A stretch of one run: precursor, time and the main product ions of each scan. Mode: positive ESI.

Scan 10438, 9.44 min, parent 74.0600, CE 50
46.0651 (1000)

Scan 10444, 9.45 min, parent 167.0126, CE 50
84.9596 (1000); 141.8577 (448); 41.2350 (427); 88.6608 (406); 43.2118 (400); 115.6898 (377)

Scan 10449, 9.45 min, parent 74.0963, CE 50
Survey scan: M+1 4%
74.0964 (1000); 46.0651 (113)

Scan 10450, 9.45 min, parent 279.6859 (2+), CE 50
279.6862 (1000); 206.1518 (428); 84.0807 (285); 183.1489 (243); 120.0807 (237); 70.0652 (160); 306.2176 (159); 60.0807 (78); 67.0540 (69); 240.1705 (68)

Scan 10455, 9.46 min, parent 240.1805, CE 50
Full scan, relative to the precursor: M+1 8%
151.3346 (1000); 164.2083 (989); 194.4255 (976); 102.5479 (932); 184.0570 (881)

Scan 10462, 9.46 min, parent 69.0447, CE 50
69.0448 (1000); 44.2303 (104); 40.4162 (100); 41.8146 (98)

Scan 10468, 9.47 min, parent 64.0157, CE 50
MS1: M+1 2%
60.1031 (1000); 46.2624 (865)

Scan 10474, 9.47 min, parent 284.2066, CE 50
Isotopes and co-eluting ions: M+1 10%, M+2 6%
274.6937 (1000); 59.1663 (943); 51.0901 (913); 92.7132 (888); 56.4804 (873); 135.5232 (823); 242.7569 (780)

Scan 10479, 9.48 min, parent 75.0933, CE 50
46.0650 (1000); 47.0684 (858); 43.7735 (319); 67.1927 (296); 55.6684 (295); 42.8342 (286); 44.7053 (274)

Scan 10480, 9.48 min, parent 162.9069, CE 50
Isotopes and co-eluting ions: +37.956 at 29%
106.7077 (1000); 61.6818 (956); 143.9286 (904); 130.1568 (881); 59.2802 (869)

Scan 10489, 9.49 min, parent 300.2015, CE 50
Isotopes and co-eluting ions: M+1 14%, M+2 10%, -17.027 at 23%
83.8641 (1000); 57.3009 (996); 192.6330 (962)

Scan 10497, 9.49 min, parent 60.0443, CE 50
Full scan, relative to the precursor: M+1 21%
60.0444 (1000); 43.0178 (347); 42.0337 (26)

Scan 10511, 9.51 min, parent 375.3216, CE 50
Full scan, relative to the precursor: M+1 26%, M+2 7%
95.1597 (1000); 95.1735 (992); 294.1872 (986); 316.8262 (831)

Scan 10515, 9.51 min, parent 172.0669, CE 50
77.0275 (1000); 60.0564 (598); 67.0543 (481); 107.0658 (327); 70.9812 (257)

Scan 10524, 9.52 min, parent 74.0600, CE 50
46.0651 (1000); 74.0601 (55)

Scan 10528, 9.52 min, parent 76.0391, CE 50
76.0395 (1000); 49.2583 (809)

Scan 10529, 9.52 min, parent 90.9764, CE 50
87.1280 (1000); 54.1197 (917)

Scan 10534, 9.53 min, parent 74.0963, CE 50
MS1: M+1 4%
74.0964 (1000); 46.0651 (106)

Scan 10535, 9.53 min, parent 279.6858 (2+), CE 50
279.6862 (1000); 206.1518 (455); 84.0807 (276); 183.1492 (274); 120.0808 (254); 306.2170 (169); 70.0650 (138); 60.0807 (78); 240.1700 (54); 67.0542 (52)

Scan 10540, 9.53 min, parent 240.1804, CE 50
132.1212 (1000); 88.0756 (607); 89.0792 (602); 131.1183 (461); 71.0685 (460); 152.0379 (373); 50.0665 (346); 70.0653 (315); 110.0436 (300)

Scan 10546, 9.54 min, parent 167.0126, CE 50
84.9599 (1000); 127.0769 (457); 121.0844 (418); 51.9026 (404)

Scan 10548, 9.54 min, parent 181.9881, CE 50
139.1232 (1000); 111.0921 (320); 95.3129 (231); 44.6533 (230); 43.8310 (226); 44.2524 (218); 55.9734 (209); 95.3050 (202); 48.1895 (201)

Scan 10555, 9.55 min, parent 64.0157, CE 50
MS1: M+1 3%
42.9897 (1000); 50.4798 (973)

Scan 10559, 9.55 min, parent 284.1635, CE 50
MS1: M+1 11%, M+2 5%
239.1056 (1000); 131.1179 (143); 92.8950 (132); 64.7359 (129); 61.1488 (128)

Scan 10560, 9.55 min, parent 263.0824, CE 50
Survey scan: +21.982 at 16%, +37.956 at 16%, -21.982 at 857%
263.0839 (1000); 231.6502 (603); 94.8056 (514); 71.9395 (509); 66.6590 (490); 220.1491 (470); 90.5958 (460); 56.4651 (444)

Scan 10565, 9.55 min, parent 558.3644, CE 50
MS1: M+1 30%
499.2891 (1000); 72.7935 (853); 137.4978 (829); 306.2167 (687); 269.4418 (681); 70.2142 (668)

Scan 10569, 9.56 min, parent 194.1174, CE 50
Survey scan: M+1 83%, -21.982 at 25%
135.0441 (1000); 194.1179 (602); 58.0651 (416); 107.0497 (243)

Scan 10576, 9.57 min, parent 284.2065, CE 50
239.1061 (1000); 240.1087 (235); 131.1181 (145); 88.0755 (76)

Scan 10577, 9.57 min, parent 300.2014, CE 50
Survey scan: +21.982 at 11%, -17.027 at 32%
55.0307 (1000); 143.9974 (898); 271.6114 (858); 56.3062 (846); 85.7684 (808)

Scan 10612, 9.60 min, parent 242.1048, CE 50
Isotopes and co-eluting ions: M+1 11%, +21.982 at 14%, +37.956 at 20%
242.1060 (1000); 132.1217 (171); 88.0759 (150); 131.1176 (106); 155.0375 (82); 89.0796 (82); 154.0320 (65)

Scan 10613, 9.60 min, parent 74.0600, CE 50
46.0651 (1000); 74.0600 (59)

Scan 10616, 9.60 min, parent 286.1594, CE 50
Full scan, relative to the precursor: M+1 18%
241.1023 (1000); 204.2270 (525); 57.3496 (516); 137.6652 (499); 247.0513 (493); 87.3088 (489); 140.2152 (433); 88.1996 (430)

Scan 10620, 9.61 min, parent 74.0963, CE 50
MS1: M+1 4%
74.0964 (1000); 46.0651 (107)

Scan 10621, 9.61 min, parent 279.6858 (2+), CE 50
279.6860 (1000); 206.1520 (492); 120.0807 (295); 84.0807 (266); 183.1491 (242); 70.0651 (183); 306.2173 (178); 60.0808 (98); 206.6526 (85); 240.1700 (78)

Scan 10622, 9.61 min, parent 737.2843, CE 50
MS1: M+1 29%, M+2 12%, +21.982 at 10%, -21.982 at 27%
261.0879 (1000); 157.1334 (43)

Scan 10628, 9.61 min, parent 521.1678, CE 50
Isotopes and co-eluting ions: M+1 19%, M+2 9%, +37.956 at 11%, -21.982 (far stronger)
283.0699 (1000); 261.0880 (43); 283.0105 (35); 80.7269 (27)

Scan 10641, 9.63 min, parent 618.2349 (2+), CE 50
261.0886 (1000); 1077.7493 (421); 232.4886 (403); 148.4795 (401); 151.0347 (394); 158.8163 (356)

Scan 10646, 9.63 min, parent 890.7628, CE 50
110.0716 (1000); 293.0804 (833); 157.8529 (693)

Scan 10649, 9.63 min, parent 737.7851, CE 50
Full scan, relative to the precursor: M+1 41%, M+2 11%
261.0877 (1000); 262.0904 (64); 157.1333 (45); 100.0754 (10)

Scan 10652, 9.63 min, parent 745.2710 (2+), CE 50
261.0886 (1000); 277.0634 (403); 655.8311 (183); 220.8527 (182)

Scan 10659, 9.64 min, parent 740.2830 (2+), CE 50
261.0882 (1000); 262.0910 (623); 263.0845 (510); 264.0876 (189); 157.1333 (63); 695.6185 (51); 261.1232 (49); 320.2393 (40)

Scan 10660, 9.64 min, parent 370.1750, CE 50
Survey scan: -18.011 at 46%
132.0771 (1000); 90.0550 (298); 260.8934 (175); 89.0521 (162); 154.0931 (141)

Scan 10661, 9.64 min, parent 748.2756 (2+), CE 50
283.0702 (1000); 261.0872 (972); 1486.8411 (253); 880.0851 (205); 492.8117 (203); 223.4944 (203); 611.8863 (199)

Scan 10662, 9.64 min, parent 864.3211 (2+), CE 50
261.0879 (1000); 277.0614 (631); 499.1886 (116); 228.4321 (82); 262.0931 (73); 178.0940 (59); 770.0517 (56)

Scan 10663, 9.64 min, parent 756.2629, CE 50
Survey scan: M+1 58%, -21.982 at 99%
277.0618 (1000); 279.0591 (714); 283.0702 (704); 278.0650 (368); 280.0645 (332); 503.7426 (326)

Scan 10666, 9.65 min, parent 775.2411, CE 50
299.0451 (1000); 297.0229 (814); 299.0146 (624); 537.1220 (442); 277.0551 (188); 298.0213 (153); 468.4726 (117)

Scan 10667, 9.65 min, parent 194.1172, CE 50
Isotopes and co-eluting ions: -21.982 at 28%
135.0437 (1000); 107.0489 (420); 194.1183 (414); 58.0652 (271); 86.9142 (164)

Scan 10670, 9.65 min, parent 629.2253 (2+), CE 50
272.4275 (1000); 330.7979 (914); 165.4169 (844); 179.1973 (836)

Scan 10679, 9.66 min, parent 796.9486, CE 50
739.6391 (1000); 295.9008 (957); 344.3488 (859); 192.7678 (818)

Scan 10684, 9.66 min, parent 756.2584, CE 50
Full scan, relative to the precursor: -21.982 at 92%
279.0602 (1000); 277.0613 (726); 228.4249 (450); 80.9677 (272)

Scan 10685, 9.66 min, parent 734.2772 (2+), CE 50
239.1058 (1000); 515.1512 (885); 277.0531 (536); 228.4199 (132); 516.1627 (113); 248.4165 (96); 231.9343 (94); 194.7704 (94); 957.3945 (91); 1065.7543 (88)

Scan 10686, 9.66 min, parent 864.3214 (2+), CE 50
261.0881 (1000); 277.0617 (558); 499.1825 (147); 262.0918 (138); 279.0596 (90); 679.1977 (78); 1643.8096 (77)

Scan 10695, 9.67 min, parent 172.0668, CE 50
77.0273 (1000); 60.0565 (568); 107.0657 (311); 78.0363 (226); 126.1006 (149)

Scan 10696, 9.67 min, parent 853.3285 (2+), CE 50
239.1061 (1000); 277.0612 (635); 515.1553 (122); 228.4283 (75); 571.0645 (56); 760.1951 (55); 165.6904 (54); 510.0972 (52); 288.7017 (51); 274.5082 (51)

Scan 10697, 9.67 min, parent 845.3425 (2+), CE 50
261.0878 (1000); 239.1064 (983); 499.1878 (229); 262.0916 (133); 206.0620 (130); 641.5931 (125); 1193.3947 (122); 383.9091 (119)

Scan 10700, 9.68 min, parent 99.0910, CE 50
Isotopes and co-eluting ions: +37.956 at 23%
77.9728 (1000); 84.1922 (901); 62.9957 (779)

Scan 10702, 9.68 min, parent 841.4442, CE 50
415.4509 (1000); 138.7102 (979); 117.8520 (957)

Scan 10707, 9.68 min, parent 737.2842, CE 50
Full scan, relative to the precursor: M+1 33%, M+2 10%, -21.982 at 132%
261.0879 (1000); 157.1335 (37)

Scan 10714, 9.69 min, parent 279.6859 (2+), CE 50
279.6859 (1000); 206.1515 (632); 120.0809 (525); 183.1497 (413); 84.0808 (376); 70.0653 (310); 306.2174 (187); 60.0807 (168); 437.0834 (153); 67.0545 (141)

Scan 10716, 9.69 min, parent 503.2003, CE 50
247.0920 (1000); 239.1059 (417); 114.0722 (100); 263.0847 (93); 265.1026 (87); 221.0960 (69); 105.9042 (57); 487.9451 (56); 177.1202 (52); 112.0997 (51)

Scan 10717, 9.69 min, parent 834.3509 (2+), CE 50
239.1061 (1000); 527.4398 (68); 871.3412 (67); 430.1621 (61); 353.8155 (60); 397.4771 (56); 333.7197 (55)

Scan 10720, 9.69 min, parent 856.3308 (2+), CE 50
261.0873 (1000); 228.4263 (287); 239.1025 (227); 239.2443 (203); 327.9989 (200)

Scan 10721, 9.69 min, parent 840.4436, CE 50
358.5751 (1000); 135.0270 (844)

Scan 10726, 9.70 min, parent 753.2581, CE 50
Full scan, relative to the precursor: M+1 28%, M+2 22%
277.0616 (1000); 515.1528 (78); 295.0642 (16); 318.0797 (11)

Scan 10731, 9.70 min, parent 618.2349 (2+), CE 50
261.0879 (1000); 862.8853 (427); 256.3401 (400); 356.0037 (379)

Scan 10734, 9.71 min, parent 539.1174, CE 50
301.0192 (1000); 299.0078 (130); 539.1195 (129); 128.0943 (96); 270.9720 (75); 300.0235 (49); 500.4548 (47); 198.9718 (39); 181.0076 (38); 125.9434 (37)

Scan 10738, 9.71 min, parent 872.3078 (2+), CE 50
277.0620 (1000); 514.2207 (97); 257.4521 (95)

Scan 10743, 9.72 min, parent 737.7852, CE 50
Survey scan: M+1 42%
261.0879 (1000); 262.0907 (52); 157.1334 (38)

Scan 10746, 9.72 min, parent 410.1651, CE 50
239.1057 (1000); 172.0673 (174); 339.8144 (154); 77.0273 (149); 377.4020 (122)

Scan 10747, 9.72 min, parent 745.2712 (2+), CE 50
261.0888 (1000); 277.0622 (496); 160.5867 (238); 1058.8021 (223)

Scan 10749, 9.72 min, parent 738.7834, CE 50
261.0878 (1000); 262.0908 (380); 263.0841 (125); 157.1334 (44); 158.1367 (21); 84.0806 (12)

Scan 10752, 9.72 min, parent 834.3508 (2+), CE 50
239.1058 (1000); 240.1079 (338); 228.4267 (282); 252.8757 (219); 157.8091 (219); 1149.2909 (216); 159.1343 (209)

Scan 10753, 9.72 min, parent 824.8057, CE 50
228.4268 (1000); 509.0912 (694); 169.0885 (637); 111.6400 (572)

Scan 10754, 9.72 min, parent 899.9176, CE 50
228.4406 (1000); 268.3477 (899); 99.7090 (864); 94.4026 (780)

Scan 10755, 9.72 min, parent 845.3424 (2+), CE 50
239.1051 (1000); 261.0876 (618); 349.0777 (246); 412.4398 (236); 1083.9281 (232); 262.0897 (226); 318.1515 (221)

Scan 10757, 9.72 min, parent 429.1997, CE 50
239.1052 (1000); 248.0092 (774); 58.9064 (692); 116.9103 (652)

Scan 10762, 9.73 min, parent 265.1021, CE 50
247.0919 (1000); 114.0721 (187); 68.3561 (55); 50.4200 (51); 56.1210 (48); 111.1095 (48); 106.3624 (47)

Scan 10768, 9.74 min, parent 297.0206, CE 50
59.0603 (1000); 297.0217 (194); 239.1057 (184); 118.1013 (30); 201.9395 (28)

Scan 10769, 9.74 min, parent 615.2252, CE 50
239.1055 (1000); 277.0532 (673); 515.1517 (471); 332.3243 (216); 281.7554 (212)

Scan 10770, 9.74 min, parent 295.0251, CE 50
295.0259 (1000); 264.9805 (78); 155.1277 (74); 246.3026 (58); 114.1090 (55); 149.8611 (53); 144.0822 (52)

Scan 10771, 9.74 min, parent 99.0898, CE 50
80.2941 (1000); 56.7972 (864)

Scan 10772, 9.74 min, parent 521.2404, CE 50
283.0705 (1000); 109.0713 (229); 118.0806 (210); 180.7984 (202)

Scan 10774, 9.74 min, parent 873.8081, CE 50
277.0623 (1000); 519.8255 (224); 103.8953 (192); 296.9574 (173)

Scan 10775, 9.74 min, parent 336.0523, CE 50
53.8633 (1000); 290.9624 (951); 270.9337 (943); 63.3650 (887); 203.0798 (776)

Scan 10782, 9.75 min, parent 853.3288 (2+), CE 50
239.1058 (1000); 277.0615 (535); 515.1507 (130); 228.4244 (46); 1286.5565 (41); 213.4006 (38); 1409.0516 (36); 215.7529 (36)

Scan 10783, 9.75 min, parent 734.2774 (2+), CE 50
239.1059 (1000); 277.0535 (714); 515.1508 (640); 240.1084 (120); 295.0654 (99); 516.1570 (87); 1194.1755 (79); 1239.6434 (79); 285.5567 (63)

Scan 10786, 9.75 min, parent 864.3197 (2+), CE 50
261.0878 (1000); 277.0620 (607); 499.1912 (78); 402.2485 (67); 472.8611 (63)

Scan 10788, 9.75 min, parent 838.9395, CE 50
801.3095 (1000); 200.9654 (894); 420.0404 (879); 330.3155 (840)

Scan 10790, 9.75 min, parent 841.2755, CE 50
611.4879 (1000); 411.4146 (939); 133.8948 (909); 143.8540 (878)

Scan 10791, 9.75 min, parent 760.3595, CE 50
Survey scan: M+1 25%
239.1058 (1000); 283.0700 (585); 284.0714 (307); 284.3493 (194); 264.7520 (181); 376.3367 (176); 748.4810 (165); 265.7271 (163)

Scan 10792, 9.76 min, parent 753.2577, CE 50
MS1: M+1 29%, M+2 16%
279.0589 (1000); 277.0621 (603); 278.0637 (584); 280.0634 (393); 80.9346 (266)

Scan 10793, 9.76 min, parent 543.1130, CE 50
305.0164 (1000); 543.1165 (239); 128.0942 (199); 274.9659 (165); 397.0274 (146); 322.0409 (137); 96.9063 (127); 101.9216 (120)

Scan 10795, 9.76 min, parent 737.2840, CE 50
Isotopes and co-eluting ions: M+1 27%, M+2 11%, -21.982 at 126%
261.0878 (1000); 157.1334 (37)

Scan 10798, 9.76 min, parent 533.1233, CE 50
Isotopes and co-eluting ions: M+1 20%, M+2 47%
295.0255 (1000); 336.0513 (62); 293.0099 (55); 533.1238 (41); 264.9797 (41); 234.9684 (30); 201.0169 (19); 262.9987 (14); 183.0063 (10)

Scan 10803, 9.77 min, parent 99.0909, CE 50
54.8618 (1000); 99.0916 (939); 61.2741 (866); 93.7194 (848); 94.7638 (815); 49.6186 (807); 93.3650 (783)

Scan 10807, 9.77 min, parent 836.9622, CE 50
261.0883 (1000); 239.1066 (543)

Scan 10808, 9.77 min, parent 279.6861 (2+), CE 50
279.6864 (1000); 206.1510 (618); 84.0809 (303); 183.1505 (300); 306.2187 (208); 120.0813 (157); 143.2305 (127); 70.0652 (121); 235.6143 (109); 368.8642 (104)

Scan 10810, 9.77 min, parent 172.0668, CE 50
77.0275 (1000); 60.0566 (840); 136.7359 (275); 40.9334 (264)

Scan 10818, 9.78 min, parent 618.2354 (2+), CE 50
261.0876 (1000); 133.7292 (346); 251.0919 (289); 178.4393 (283); 283.4050 (270)

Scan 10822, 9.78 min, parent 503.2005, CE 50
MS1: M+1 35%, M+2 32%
247.0921 (1000); 239.1059 (314); 263.0844 (106); 265.1024 (73); 114.0723 (72); 200.9908 (49)

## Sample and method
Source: Homo sapiens (uninfected)
Instrument: Thermo Orbitrap Exploris 240
Sample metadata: material: red blood cells; time: 12 h; health: uninfected; dose: 41 µM; chromatography: HILIC; Atlantis Premier BEH Z-HILIC (100 x 2.1mm, 1.7um)
Dataset: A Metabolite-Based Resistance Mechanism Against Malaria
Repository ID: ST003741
